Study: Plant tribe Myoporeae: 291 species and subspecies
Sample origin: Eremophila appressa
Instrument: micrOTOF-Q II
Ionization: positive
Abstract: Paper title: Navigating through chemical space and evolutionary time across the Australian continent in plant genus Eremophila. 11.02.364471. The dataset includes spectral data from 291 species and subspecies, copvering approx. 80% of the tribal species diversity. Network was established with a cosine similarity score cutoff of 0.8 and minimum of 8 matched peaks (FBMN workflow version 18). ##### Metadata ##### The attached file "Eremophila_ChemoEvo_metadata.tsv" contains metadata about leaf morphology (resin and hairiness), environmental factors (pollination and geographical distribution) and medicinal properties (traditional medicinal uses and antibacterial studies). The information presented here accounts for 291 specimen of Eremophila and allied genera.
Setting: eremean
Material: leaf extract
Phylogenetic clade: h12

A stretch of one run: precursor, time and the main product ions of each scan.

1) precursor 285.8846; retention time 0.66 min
m/z,RelativeIntensity
99.937,0.069
141.864,0.093
170.869,1.000
188.879,0.807
189.875,0.061
200.877,0.202
202.856,0.101
206.889,0.295
216.876,0.158
224.894,0.046
234.848,0.040
234.883,0.068
244.866,0.096
262.877,0.118

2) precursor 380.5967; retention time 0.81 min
m/z,RelativeIntensity
69.033,0.096
73.028,0.131
85.028,0.424
97.027,0.177
127.040,0.365
145.049,0.330
194.078,0.112
202.070,0.121
236.008,0.159
254.021,0.296
290.066,0.104
296.032,1.000
297.035,0.155
308.035,0.114

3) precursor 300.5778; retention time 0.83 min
m/z,RelativeIntensity
69.033,0.604
83.050,0.242
85.030,0.176
111.046,0.246
113.951,0.210
129.056,0.191
131.962,0.674
157.975,0.155
173.971,0.320
199.981,0.227
210.047,0.388
217.997,0.572
236.009,1.000
254.016,0.758

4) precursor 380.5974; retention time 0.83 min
m/z,RelativeIntensity
69.031,0.152
85.028,0.477
97.029,0.141
99.043,0.093
127.040,0.252
145.049,0.378
202.059,0.088
210.049,0.103
236.007,0.250
236.042,0.121
254.019,0.371
296.031,1.000
297.039,0.120
308.029,0.120

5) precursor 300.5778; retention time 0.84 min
m/z,RelativeIntensity
69.033,0.379
83.048,0.298
85.029,0.271
99.046,0.187
104.107,0.320
129.054,0.355
131.958,0.522
157.969,0.298
173.968,0.256
187.988,0.241
210.055,0.564
217.997,0.269
236.007,1.000
254.019,0.976

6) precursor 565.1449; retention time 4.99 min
m/z,RelativeIntensity
379.081,0.463
397.091,0.379
409.089,0.866
427.103,1.000
445.111,0.526
457.112,0.472
469.114,0.395
481.108,0.301
493.109,0.349
499.115,0.367
511.123,0.629
529.141,0.621
530.138,0.325
547.142,0.606

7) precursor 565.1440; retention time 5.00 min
m/z,RelativeIntensity
379.079,0.544
397.085,0.410
409.089,1.000
415.103,0.302
427.103,0.861
445.111,0.402
457.116,0.492
469.110,0.506
481.113,0.418
493.111,0.288
499.128,0.411
511.122,0.818
529.132,0.730
547.148,0.470

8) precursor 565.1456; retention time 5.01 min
m/z,RelativeIntensity
379.078,0.367
397.091,0.462
409.090,1.000
410.096,0.267
427.101,0.961
445.105,0.529
457.105,0.359
469.115,0.406
481.107,0.493
493.113,0.281
499.124,0.412
511.124,0.667
529.134,0.920
547.138,0.739

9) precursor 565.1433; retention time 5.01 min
m/z,RelativeIntensity
379.080,0.360
397.092,0.266
409.092,0.726
427.102,1.000
445.111,0.309
457.107,0.235
469.114,0.278
481.111,0.400
493.106,0.244
499.120,0.469
511.123,0.570
529.134,0.657
530.136,0.225
547.147,0.458

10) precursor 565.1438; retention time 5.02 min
m/z,RelativeIntensity
379.082,0.448
397.095,0.273
409.090,1.000
427.103,0.991
445.113,0.355
457.109,0.376
469.114,0.376
481.114,0.406
493.110,0.252
499.114,0.363
511.121,0.964
529.133,0.803
530.136,0.233
547.145,0.606

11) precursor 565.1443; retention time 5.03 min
m/z,RelativeIntensity
379.082,0.419
397.095,0.356
409.089,0.693
427.101,1.000
428.099,0.278
445.113,0.295
457.112,0.373
481.107,0.417
493.115,0.282
499.121,0.300
511.123,0.699
529.134,0.654
530.148,0.309
547.143,0.469

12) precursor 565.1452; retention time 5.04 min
m/z,RelativeIntensity
325.069,0.198
379.079,0.385
397.095,0.314
409.093,0.721
427.102,1.000
445.102,0.370
457.110,0.286
481.112,0.377
499.116,0.383
511.123,0.607
512.127,0.202
529.132,0.558
530.138,0.264
547.148,0.391

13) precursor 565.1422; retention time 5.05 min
m/z,RelativeIntensity
379.077,0.424
397.098,0.219
409.093,0.783
427.101,1.000
445.122,0.306
457.119,0.240
469.114,0.319
481.115,0.315
493.109,0.202
499.122,0.320
511.122,0.790
529.132,0.577
530.141,0.292
547.145,0.459

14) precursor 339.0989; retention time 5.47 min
m/z,RelativeIntensity
81.035,0.072
85.029,0.062
109.028,0.044
145.029,0.332
149.056,0.039
177.054,1.000
178.058,0.120

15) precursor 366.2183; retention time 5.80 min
m/z,RelativeIntensity
143.114,0.438
207.114,0.508
283.164,0.641
320.212,0.742
348.212,1.000

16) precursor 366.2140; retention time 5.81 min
m/z,RelativeIntensity
129.088,0.368
251.212,0.287
303.196,0.374
320.225,0.597
330.248,0.299
348.220,1.000

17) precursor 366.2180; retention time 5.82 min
m/z,RelativeIntensity
82.073,0.292
142.088,0.328
193.060,0.304
225.092,0.292
225.155,1.000
229.165,0.292
302.212,0.287
320.223,0.474
348.216,0.439

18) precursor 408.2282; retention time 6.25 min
m/z,RelativeIntensity
177.101,0.413
178.081,0.421
180.097,0.540
302.208,0.611
348.213,0.428
362.240,1.000
363.235,0.389

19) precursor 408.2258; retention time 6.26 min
m/z,RelativeIntensity
171.120,0.535
302.205,1.000
348.225,0.772
362.220,0.634

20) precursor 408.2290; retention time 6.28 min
m/z,RelativeIntensity
141.113,0.571
302.220,0.553
348.218,1.000
406.281,0.571

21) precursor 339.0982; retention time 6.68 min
m/z,RelativeIntensity
69.032,0.097
85.033,0.089
137.067,0.092
145.029,0.237
177.054,1.000
177.129,0.064
178.059,0.153
181.121,0.068
269.129,0.075
277.194,0.060

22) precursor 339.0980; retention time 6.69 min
m/z,RelativeIntensity
69.033,0.062
85.028,0.055
100.042,0.044
134.029,0.060
145.026,0.337
163.096,0.048
177.055,1.000
178.061,0.113
195.124,0.045
311.124,0.044

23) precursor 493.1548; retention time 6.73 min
m/z,RelativeIntensity
97.028,0.048
177.055,1.000
178.058,0.128
195.067,0.042
339.106,0.202
340.105,0.036
458.296,0.040

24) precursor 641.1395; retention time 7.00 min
m/z,RelativeIntensity
174.947,0.045
177.057,0.480
178.057,0.049
303.050,1.000
304.052,0.179
431.123,0.047
446.293,0.059
503.320,0.045

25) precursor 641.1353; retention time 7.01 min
m/z,RelativeIntensity
177.054,0.247
178.064,0.047
215.905,0.033
303.052,1.000
304.052,0.124
321.088,0.034
339.104,0.041
559.816,0.033

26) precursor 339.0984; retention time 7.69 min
m/z,RelativeIntensity
81.027,0.050
89.041,0.052
97.030,0.061
117.035,0.092
131.083,0.045
145.028,0.570
146.027,0.051
147.078,0.058
149.109,0.047
177.053,1.000
177.153,0.055
178.061,0.234
197.094,0.042
215.130,0.042

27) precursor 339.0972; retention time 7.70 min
m/z,RelativeIntensity
97.028,0.088
105.072,0.042
117.032,0.054
145.027,0.323
149.065,0.059
161.095,0.037
177.054,1.000
177.120,0.043
178.057,0.133
179.062,0.043
179.091,0.034
195.069,0.039
229.181,0.037
244.146,0.037

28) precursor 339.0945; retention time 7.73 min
m/z,RelativeIntensity
69.034,0.060
81.066,0.046
85.028,0.064
107.088,0.046
117.032,0.086
145.032,0.244
146.031,0.056
149.059,0.061
151.136,0.045
177.054,1.000
178.059,0.130
231.085,0.048
257.150,0.044
259.170,0.099

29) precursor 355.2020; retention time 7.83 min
m/z,RelativeIntensity
105.068,0.126
121.065,0.202
139.076,0.338
139.105,0.133
151.113,0.138
179.110,0.197
217.118,0.122
255.173,0.155
273.183,0.340
283.173,0.207
291.193,0.303
301.180,0.184
319.190,1.000
320.197,0.199

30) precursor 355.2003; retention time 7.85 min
m/z,RelativeIntensity
109.102,0.164
121.066,0.164
139.077,0.309
149.059,0.122
151.110,0.320
179.109,0.155
255.172,0.172
273.188,0.449
283.167,0.189
289.180,0.169
291.196,0.345
301.176,0.330
319.191,1.000
320.189,0.211

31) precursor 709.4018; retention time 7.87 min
m/z,RelativeIntensity
319.189,0.377
320.199,0.062
321.196,0.037
337.200,0.738
338.204,0.175
339.219,0.033
355.211,1.000
356.218,0.180

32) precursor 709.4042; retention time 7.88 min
m/z,RelativeIntensity
264.890,0.031
301.186,0.056
319.190,0.438
320.192,0.086
337.203,0.698
338.201,0.169
339.200,0.031
355.211,1.000
356.214,0.261
357.220,0.043

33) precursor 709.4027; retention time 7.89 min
m/z,RelativeIntensity
319.191,0.406
320.198,0.080
335.279,0.034
337.201,0.678
337.359,0.031
338.201,0.177
339.190,0.047
353.193,0.040
355.213,1.000
356.211,0.209
357.211,0.084

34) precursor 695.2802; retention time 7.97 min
m/z,RelativeIntensity
97.027,0.253
161.114,0.053
167.036,0.802
168.038,0.073
177.054,0.731
178.061,0.106
207.139,0.202
245.082,0.087
291.088,1.000
292.088,0.219
309.096,0.323
310.233,0.055
311.084,0.062

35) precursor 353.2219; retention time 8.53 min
m/z,RelativeIntensity
71.053,0.123
79.056,0.114
81.069,0.205
107.049,1.000
119.088,0.146
121.105,0.131
147.079,0.481
165.089,0.466
201.144,0.116
203.203,0.127
213.162,0.112
259.161,0.142
289.212,0.146
299.201,0.135

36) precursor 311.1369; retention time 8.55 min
m/z,RelativeIntensity
69.032,0.184
79.055,0.335
81.031,0.364
85.026,0.266
93.034,0.096
93.071,0.450
97.031,0.108
109.029,0.122
111.043,0.118
121.102,0.496
127.042,0.096
149.095,1.000
150.099,0.153
167.104,0.286

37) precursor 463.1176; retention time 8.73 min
m/z,RelativeIntensity
139.087,0.046
243.097,0.047
301.069,1.000
302.073,0.203
311.200,0.044

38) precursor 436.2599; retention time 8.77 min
m/z,RelativeIntensity
99.042,0.161
270.200,0.158
285.143,0.211
302.201,0.287
330.227,0.170
348.221,1.000
349.220,0.272
349.264,0.290
390.275,0.155
406.072,0.161
418.253,0.143

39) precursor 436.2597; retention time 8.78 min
m/z,RelativeIntensity
131.053,0.098
207.119,0.096
284.202,0.105
285.176,0.091
302.212,0.369
305.254,0.101
330.193,0.122
333.191,0.094
348.214,1.000
349.223,0.314
366.220,0.146
367.248,0.113
390.264,0.174
418.253,0.152

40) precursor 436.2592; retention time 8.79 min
m/z,RelativeIntensity
178.087,0.077
180.097,0.085
189.173,0.083
257.148,0.059
284.197,0.058
302.215,0.273
311.267,0.058
315.163,0.063
330.208,0.117
348.215,1.000
349.217,0.162
350.214,0.102
366.220,0.076
418.291,0.081

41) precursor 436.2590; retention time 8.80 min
m/z,RelativeIntensity
132.082,0.081
178.086,0.067
180.099,0.085
274.187,0.069
284.216,0.057
302.216,0.278
303.223,0.075
348.215,1.000
349.218,0.212
367.237,0.072
390.266,0.080
390.317,0.055
418.268,0.201
419.360,0.056

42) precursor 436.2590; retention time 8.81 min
m/z,RelativeIntensity
108.083,0.053
180.099,0.137
212.189,0.060
256.168,0.052
301.200,0.056
302.207,0.381
303.213,0.089
330.206,0.073
348.216,1.000
349.219,0.179
366.222,0.094
390.266,0.084
391.255,0.068
418.261,0.077

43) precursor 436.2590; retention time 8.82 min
m/z,RelativeIntensity
132.078,0.138
179.092,0.057
180.103,0.066
247.163,0.061
302.208,0.328
302.355,0.049
303.209,0.096
330.217,0.053
348.219,1.000
349.212,0.294
366.224,0.147
390.266,0.096
418.238,0.124
418.310,0.086

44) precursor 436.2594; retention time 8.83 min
m/z,RelativeIntensity
178.082,0.057
180.099,0.209
302.220,0.331
303.222,0.084
320.219,0.076
330.209,0.061
348.215,1.000
349.220,0.369
366.227,0.164
390.268,0.106
415.849,0.054
418.248,0.176
419.274,0.071
434.004,0.063

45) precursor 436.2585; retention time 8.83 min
m/z,RelativeIntensity
145.830,0.058
178.088,0.100
180.100,0.109
284.198,0.083
285.185,0.060
302.205,0.363
303.206,0.060
320.216,0.092
330.189,0.066
348.217,1.000
349.220,0.276
366.228,0.134
390.265,0.079
418.263,0.056

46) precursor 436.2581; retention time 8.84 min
m/z,RelativeIntensity
105.068,0.050
132.083,0.081
166.095,0.052
240.194,0.064
284.203,0.084
302.208,0.358
313.178,0.116
330.207,0.073
348.215,1.000
349.229,0.164
366.226,0.199
390.263,0.122
418.253,0.120
419.254,0.088

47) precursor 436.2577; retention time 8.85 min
m/z,RelativeIntensity
180.099,0.139
183.118,0.052
274.178,0.075
302.216,0.275
320.213,0.053
348.216,1.000
349.227,0.196
350.212,0.079
366.224,0.108
367.228,0.064
390.260,0.092
418.254,0.137
418.324,0.056
419.262,0.064

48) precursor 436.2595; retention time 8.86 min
m/z,RelativeIntensity
207.133,0.058
274.186,0.054
284.204,0.058
302.214,0.214
303.219,0.073
320.210,0.052
330.196,0.063
348.218,1.000
349.218,0.160
350.220,0.057
366.225,0.144
391.279,0.073
418.259,0.159
419.252,0.058

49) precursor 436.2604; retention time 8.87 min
m/z,RelativeIntensity
132.079,0.089
178.090,0.086
180.103,0.055
284.205,0.049
302.206,0.288
303.208,0.055
330.206,0.097
348.216,1.000
349.217,0.218
366.227,0.161
367.226,0.072
390.268,0.105
418.255,0.138
419.272,0.059

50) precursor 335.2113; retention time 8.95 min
m/z,RelativeIntensity
97.065,0.904
105.070,0.761
119.088,0.409
133.101,0.330
145.101,0.413
147.081,1.000
159.119,0.375
173.132,0.397
185.131,0.332
213.163,0.330
241.161,0.331
259.169,0.692
299.200,0.387
317.210,0.738

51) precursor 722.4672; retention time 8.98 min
m/z,RelativeIntensity
333.204,0.039
335.222,1.000
336.232,0.185
368.240,0.057
369.238,0.046
370.271,0.106
371.264,0.054

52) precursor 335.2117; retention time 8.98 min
m/z,RelativeIntensity
95.048,0.384
97.065,0.596
105.068,0.798
119.085,0.393
133.100,0.289
145.098,0.232
147.079,1.000
159.116,0.476
173.133,0.226
203.142,0.271
241.155,0.263
259.169,0.512
299.198,0.366
317.210,0.641

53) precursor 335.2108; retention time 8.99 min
m/z,RelativeIntensity
95.050,0.306
97.064,1.000
105.070,0.644
119.088,0.457
133.100,0.291
143.086,0.302
145.100,0.352
147.080,0.774
159.114,0.382
171.117,0.340
173.132,0.323
259.172,0.443
299.202,0.321
317.210,0.716

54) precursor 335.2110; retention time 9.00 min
m/z,RelativeIntensity
81.069,0.313
95.049,0.363
95.086,0.465
97.063,0.886
105.069,0.664
119.085,0.632
145.102,0.327
147.081,1.000
157.100,0.350
159.119,0.550
185.131,0.311
259.171,0.458
299.201,0.369
317.209,0.819

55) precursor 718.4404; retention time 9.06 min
m/z,RelativeIntensity
297.180,0.083
303.185,0.095
315.195,0.479
316.201,0.142
333.207,0.807
334.208,0.126
335.247,0.042
351.210,0.070
359.273,0.031
368.242,1.000
369.243,0.303
370.241,0.066
418.824,0.035

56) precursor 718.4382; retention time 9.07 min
m/z,RelativeIntensity
297.220,0.030
298.218,0.033
303.187,0.068
315.192,0.373
316.199,0.068
317.229,0.032
333.206,0.551
334.216,0.078
335.222,0.031
351.219,0.041
368.241,1.000
369.237,0.179
370.253,0.058

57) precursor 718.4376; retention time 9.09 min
m/z,RelativeIntensity
285.182,0.043
303.196,0.083
304.193,0.053
315.197,0.375
316.202,0.101
333.208,0.661
334.212,0.124
335.209,0.049
351.223,0.071
367.206,0.045
368.242,1.000
368.373,0.071
369.239,0.275
370.257,0.066

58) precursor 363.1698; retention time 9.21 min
m/z,RelativeIntensity
95.083,0.084
109.099,0.074
123.120,0.084
151.109,0.154
187.113,0.076
253.158,0.121
257.151,0.074
271.169,0.333
281.147,0.086
299.163,1.000
300.168,0.270
309.145,0.074
317.175,0.112
327.160,0.350

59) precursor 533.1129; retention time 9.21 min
m/z,RelativeIntensity
76.032,0.054
285.075,1.000
286.078,0.169
533.119,0.111

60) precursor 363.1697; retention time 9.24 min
m/z,RelativeIntensity
123.117,0.164
133.102,0.073
151.109,0.113
225.160,0.064
243.178,0.083
271.163,0.181
281.154,0.102
299.165,1.000
300.165,0.282
309.149,0.089
317.177,0.065
327.162,0.253
328.161,0.064
345.175,0.088

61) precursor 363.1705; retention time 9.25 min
m/z,RelativeIntensity
123.117,0.166
151.111,0.090
175.041,0.083
243.170,0.102
253.158,0.097
257.155,0.079
271.166,0.278
281.152,0.151
299.165,1.000
300.170,0.233
301.176,0.100
317.179,0.135
327.162,0.286
345.166,0.084

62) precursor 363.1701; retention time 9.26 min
m/z,RelativeIntensity
81.069,0.064
123.117,0.127
151.113,0.109
243.175,0.079
253.155,0.095
271.167,0.285
281.155,0.118
299.164,1.000
300.166,0.196
309.149,0.082
317.173,0.132
327.157,0.223
327.201,0.099
328.158,0.075

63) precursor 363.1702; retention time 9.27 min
m/z,RelativeIntensity
123.120,0.193
133.099,0.146
151.117,0.087
243.170,0.119
253.165,0.088
271.170,0.335
281.157,0.093
299.162,1.000
300.167,0.203
301.173,0.086
309.164,0.083
317.173,0.104
327.164,0.246
345.171,0.116

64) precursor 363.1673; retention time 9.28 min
m/z,RelativeIntensity
123.115,0.139
133.099,0.104
151.113,0.099
175.107,0.099
177.052,0.088
271.168,0.227
281.147,0.187
299.164,1.000
300.163,0.315
301.181,0.107
309.149,0.138
317.177,0.162
327.156,0.265
345.166,0.087

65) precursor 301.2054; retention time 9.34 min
m/z,RelativeIntensity
81.070,0.098
105.070,0.105
119.082,0.078
129.070,0.077
131.085,0.075
133.100,0.082
143.085,0.071
145.101,0.132
159.117,0.118
171.116,0.082
185.129,0.104
189.139,0.076
286.047,1.000
287.055,0.146

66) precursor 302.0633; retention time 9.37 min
m/z,RelativeIntensity
168.004,0.059
286.046,1.000
287.050,0.166

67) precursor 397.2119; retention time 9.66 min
m/z,RelativeIntensity
145.099,0.159
205.123,0.167
217.122,0.524
219.144,0.152
235.131,0.295
245.182,0.154
255.175,0.417
273.185,1.000
274.194,0.291
277.140,0.179
283.173,0.337
301.181,0.673
302.184,0.191
361.202,0.350

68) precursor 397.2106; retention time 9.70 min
m/z,RelativeIntensity
217.124,0.324
218.124,0.137
219.139,0.297
235.132,0.253
245.187,0.147
255.173,0.327
273.182,1.000
274.191,0.121
277.145,0.133
283.166,0.339
291.203,0.134
301.179,0.655
302.188,0.146
361.200,0.282

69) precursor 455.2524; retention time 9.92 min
m/z,RelativeIntensity
115.073,0.213
125.060,0.417
147.083,0.273
165.091,0.283
167.108,0.153
189.128,0.146
191.106,0.108
205.120,0.313
207.139,0.110
233.119,0.190
313.178,0.141
331.190,1.000
332.198,0.323
349.206,0.165

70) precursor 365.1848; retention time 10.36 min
m/z,RelativeIntensity
95.084,0.174
145.105,0.135
227.183,0.163
237.167,0.250
255.174,0.453
256.175,0.136
265.156,0.146
273.183,0.957
283.170,0.720
284.172,0.196
301.179,1.000
302.179,0.167
329.178,0.257
347.187,0.277

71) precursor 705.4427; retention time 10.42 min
m/z,RelativeIntensity
287.201,0.258
288.205,0.078
299.196,0.283
305.210,0.281
306.214,0.076
317.208,0.732
318.212,0.146
323.221,1.000
324.230,0.140
335.220,0.498
336.222,0.096
337.222,0.051
353.239,0.225
354.239,0.077

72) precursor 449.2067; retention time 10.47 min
m/z,RelativeIntensity
269.153,0.330
285.146,0.295
287.165,0.468
288.164,0.203
297.156,0.153
315.158,1.000
316.162,0.221
333.167,0.523
334.171,0.123
343.152,0.815
344.173,0.105
361.167,0.568
362.164,0.187
379.181,0.314

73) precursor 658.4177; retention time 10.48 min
m/z,RelativeIntensity
321.205,1.000
322.211,0.216
338.232,0.790
339.236,0.148

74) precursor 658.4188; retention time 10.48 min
m/z,RelativeIntensity
321.206,1.000
322.209,0.213
338.231,0.647
339.240,0.135

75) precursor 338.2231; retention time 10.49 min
m/z,RelativeIntensity
135.085,0.128
161.096,0.145
187.115,0.193
239.186,0.126
267.176,0.206
273.185,0.166
274.183,0.148
275.198,0.249
285.182,0.389
286.198,0.123
303.200,0.276
304.199,0.133
321.205,1.000
322.212,0.149

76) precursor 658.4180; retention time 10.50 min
m/z,RelativeIntensity
321.205,1.000
322.211,0.158
338.231,0.817
339.233,0.159

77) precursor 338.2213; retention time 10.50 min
m/z,RelativeIntensity
81.071,0.083
145.098,0.089
187.112,0.114
239.178,0.087
257.191,0.135
267.173,0.136
273.183,0.224
274.214,0.077
275.199,0.248
285.183,0.638
286.187,0.253
303.196,0.327
321.207,1.000
322.208,0.203

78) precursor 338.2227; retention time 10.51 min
m/z,RelativeIntensity
119.085,0.090
135.079,0.123
187.115,0.205
229.157,0.093
239.178,0.121
257.196,0.121
267.177,0.156
273.184,0.173
275.197,0.257
285.187,0.448
286.183,0.152
303.197,0.299
321.206,1.000
322.212,0.243

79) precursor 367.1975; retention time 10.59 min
m/z,RelativeIntensity
99.049,0.076
115.076,0.073
133.070,0.076
161.059,1.000
162.063,0.110
179.072,0.214
187.145,0.077
215.092,0.072
245.200,0.074
273.186,0.223
274.184,0.159
285.196,0.077
301.186,0.093
317.202,0.077

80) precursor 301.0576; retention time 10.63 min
m/z,RelativeIntensity
119.088,0.409
131.090,0.500
133.101,0.507
158.105,0.479
171.119,0.409
173.094,0.648
193.125,0.507
229.154,0.430
243.130,0.409
251.994,1.000
255.221,0.366
285.178,0.486
286.057,0.549
299.185,0.380

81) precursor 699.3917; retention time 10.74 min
m/z,RelativeIntensity
295.165,0.131
313.178,0.680
314.181,0.246
314.232,0.077
315.196,0.077
331.187,0.584
332.190,0.232
333.203,1.000
334.208,0.205
335.203,0.076
349.200,0.185
350.209,0.083
351.209,0.067
661.485,0.049

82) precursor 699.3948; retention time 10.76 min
m/z,RelativeIntensity
295.171,0.077
313.179,0.718
314.178,0.258
315.192,0.108
315.245,0.079
331.186,0.667
332.194,0.148
333.204,1.000
334.211,0.251
349.200,0.288
350.204,0.143
351.226,0.066
464.417,0.069
629.371,0.058

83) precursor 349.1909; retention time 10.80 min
m/z,RelativeIntensity
81.071,0.136
239.180,0.208
257.186,0.280
267.173,0.302
273.184,0.638
275.196,0.138
283.167,0.200
285.185,0.488
286.191,0.148
287.196,0.171
295.161,0.151
303.194,0.287
331.192,1.000
332.188,0.139

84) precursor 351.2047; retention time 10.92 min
m/z,RelativeIntensity
93.068,0.132
117.071,0.208
119.093,0.137
147.115,0.114
163.075,1.000
164.078,0.116
259.200,0.119
269.188,0.123
271.170,0.164
277.215,0.152
287.200,0.541
299.210,0.127
305.219,0.161
317.169,0.144

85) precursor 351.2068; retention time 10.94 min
m/z,RelativeIntensity
93.069,0.061
117.069,0.202
119.086,0.068
151.113,0.084
163.074,1.000
164.078,0.107
241.193,0.059
259.207,0.063
260.213,0.058
269.192,0.116
277.220,0.104
287.197,0.383
305.208,0.190
333.210,0.054

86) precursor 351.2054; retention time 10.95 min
m/z,RelativeIntensity
91.054,0.091
117.069,0.264
119.085,0.073
135.079,0.077
151.111,0.094
163.075,1.000
164.079,0.124
259.204,0.150
269.189,0.151
277.214,0.094
287.201,0.401
288.198,0.079
305.214,0.230
333.204,0.076

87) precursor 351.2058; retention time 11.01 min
m/z,RelativeIntensity
91.053,0.066
117.068,0.168
119.084,0.067
121.100,0.060
135.080,0.092
151.112,0.076
163.075,1.000
164.077,0.173
259.207,0.157
269.189,0.108
277.217,0.156
287.201,0.439
288.206,0.078
305.212,0.213

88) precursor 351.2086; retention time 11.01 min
m/z,RelativeIntensity
91.054,0.077
107.084,0.093
117.071,0.113
119.086,0.081
135.079,0.095
151.114,0.082
163.075,1.000
164.076,0.120
259.209,0.091
269.191,0.093
277.212,0.096
287.200,0.428
288.201,0.091
305.211,0.200

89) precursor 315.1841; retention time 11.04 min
m/z,RelativeIntensity
119.061,0.111
129.072,0.120
147.081,0.109
185.133,0.140
254.056,0.675
255.059,0.187
269.209,0.122
271.060,0.135
282.053,1.000
283.058,0.157
287.234,0.119
299.049,0.417
300.062,0.700
301.063,0.224

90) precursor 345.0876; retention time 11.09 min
m/z,RelativeIntensity
329.063,0.052
330.072,1.000
331.078,0.201

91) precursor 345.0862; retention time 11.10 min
m/z,RelativeIntensity
169.010,0.036
329.065,0.047
330.072,1.000
331.079,0.188
332.076,0.033
